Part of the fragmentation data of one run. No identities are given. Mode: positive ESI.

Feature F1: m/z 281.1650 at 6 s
strong (>30%): 151.028 150.026 149.023 281.163
medium (5-30%): 207.091 206.087
weak (<5%): 205.088 122.032

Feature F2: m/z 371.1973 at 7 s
strong (>30%): 59.062 371.192 268.974
medium (5-30%): 129.055 147.066 88.113 329.966 326.943 259.185 311.204 308.963

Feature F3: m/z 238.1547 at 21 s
strong (>30%): 221.145 88.110 84.079 196.137
medium (5-30%): 196.101 203.083 220.125 165.084 193.150 221.098 112.047 136.982 154.055 137.093 180.097 159.989 154.091 220.089

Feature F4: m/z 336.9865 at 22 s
strong (>30%): 254.982 186.994 268.999 104.993 336.985
medium (5-30%): 172.980 59.063 90.978

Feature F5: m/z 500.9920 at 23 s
strong (>30%): 500.993 268.998 186.995 418.989 254.983
medium (5-30%): 433.006 104.992 351.002 336.988 172.981

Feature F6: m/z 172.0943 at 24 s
strong (>30%): 59.060 114.089
medium (5-30%): 154.065 155.104 154.056 112.071 109.099

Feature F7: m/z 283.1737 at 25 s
strong (>30%): 223.092 114.964 181.983 265.130 104.993 135.000 180.981 209.074 223.137 251.050
medium (5-30%): 265.069 265.107 251.069 201.102 227.085 223.014 266.260 254.101

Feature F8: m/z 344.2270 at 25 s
strong (>30%): 327.200 327.078 344.223 303.146
medium (5-30%): 133.085 262.983 327.006 251.002 89.062 302.142 309.146 262.140 174.991 98.984 177.111 203.106 215.030 327.255

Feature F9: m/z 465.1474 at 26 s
strong (>30%): 301.142
medium (5-30%): 186.995 465.150 404.969
weak (<5%): 104.991

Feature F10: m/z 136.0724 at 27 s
strong (>30%): 136.073
medium (5-30%): 109.010

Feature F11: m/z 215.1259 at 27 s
strong (>30%): 215.125
medium (5-30%): 154.977 113.950 173.127
weak (<5%): 102.128 155.112 131.082 173.090 197.120 174.008 131.959 123.083 155.999 154.931 69.965 102.091 197.150 114.093

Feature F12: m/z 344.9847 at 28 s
strong (>30%): 344.983 262.979
medium (5-30%): 328.079 104.993 181.012 180.979 328.195

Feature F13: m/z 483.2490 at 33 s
strong (>30%): 483.250 97.075
medium (5-30%): 415.206 69.046 119.084
weak (<5%): 362.925 281.133

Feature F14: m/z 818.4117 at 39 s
strong (>30%): 415.212 432.238 818.411 387.182
medium (5-30%): 404.205 281.136 119.087

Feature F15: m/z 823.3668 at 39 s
strong (>30%): 437.192 823.361
medium (5-30%): 409.160

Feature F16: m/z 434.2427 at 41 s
strong (>30%): 417.219 434.247
medium (5-30%): 119.086 120.089 136.084 135.079 283.147
weak (<5%): 121.092

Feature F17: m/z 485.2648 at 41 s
strong (>30%): 485.263 71.062
weak (<5%): 425.119 380.980 417.229 365.092

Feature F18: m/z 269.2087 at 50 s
strong (>30%): 269.207 166.954 251.199
medium (5-30%): 252.188 195.141 252.147 144.154 209.106 143.158 128.093 164.955 194.960 251.156 127.091 57.076 168.152 153.114 137.058

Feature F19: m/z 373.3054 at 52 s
strong (>30%): 373.306 271.940 59.062
medium (5-30%): 356.113 312.971 256.975 356.195 98.976 312.919 263.238 313.208 214.950 331.992
weak (<5%): 88.113 340.229 312.996 297.259

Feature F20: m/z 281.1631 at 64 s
strong (>30%): 151.029 150.027 149.023 281.164
medium (5-30%): 207.091 206.090 205.086

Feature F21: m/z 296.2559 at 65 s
strong (>30%): 149.023
medium (5-30%): 279.158 205.085 296.257

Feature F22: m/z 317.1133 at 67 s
strong (>30%): 256.964
medium (5-30%): 257.963 98.974 282.247
weak (<5%): 300.258

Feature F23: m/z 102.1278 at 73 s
strong (>30%): 102.129 60.048
medium (5-30%): 60.084

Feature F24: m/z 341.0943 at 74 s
strong (>30%): 341.094
medium (5-30%): 214.959 265.058 296.991
weak (<5%): 300.001 258.956 167.088 229.041 280.929 296.961 236.921 218.946 152.064 238.922 226.169 165.069 194.930 88.114

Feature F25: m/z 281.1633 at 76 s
strong (>30%): 151.029 150.026 149.024 281.165
medium (5-30%): 207.091 206.092 205.088 121.028 122.031

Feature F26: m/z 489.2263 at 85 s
strong (>30%): 489.226
medium (5-30%): 105.069 429.256 369.169 119.049
weak (<5%): 278.917 249.109 428.950 211.112 263.090 81.033 309.212 428.892 392.347 211.166 317.107 308.895 300.912

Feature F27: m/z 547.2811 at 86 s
strong (>30%): 547.280 530.382
medium (5-30%): 59.063 404.234
weak (<5%): 292.232 133.085 291.224 403.234 89.061 248.206 529.389 404.255 165.090

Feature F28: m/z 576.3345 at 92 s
strong (>30%): 576.333
medium (5-30%): 88.113 279.157 281.166 280.166 559.375 413.285
weak (<5%): 206.089 149.023 150.026 151.029 205.089 516.156 496.418 185.078 516.088 205.075 298.187

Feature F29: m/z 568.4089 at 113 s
strong (>30%): 510.355
medium (5-30%): 568.408 184.073 492.342

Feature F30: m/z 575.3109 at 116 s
strong (>30%): 575.313
medium (5-30%): 279.157 280.163 59.062 149.024
weak (<5%): 205.088 532.334 297.242 473.266 297.187 296.183 533.333 150.028 206.091 206.079 451.204

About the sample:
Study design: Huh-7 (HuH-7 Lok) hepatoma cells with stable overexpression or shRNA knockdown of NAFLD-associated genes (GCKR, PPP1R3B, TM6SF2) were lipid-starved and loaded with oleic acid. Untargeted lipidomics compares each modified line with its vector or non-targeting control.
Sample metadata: run type: standard; material: lipid standard mixture; method: positive mode QTOF lipidomics
Dataset: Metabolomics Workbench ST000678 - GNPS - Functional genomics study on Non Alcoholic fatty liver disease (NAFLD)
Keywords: Metabolomics Workbench, ST000678, MS analysis
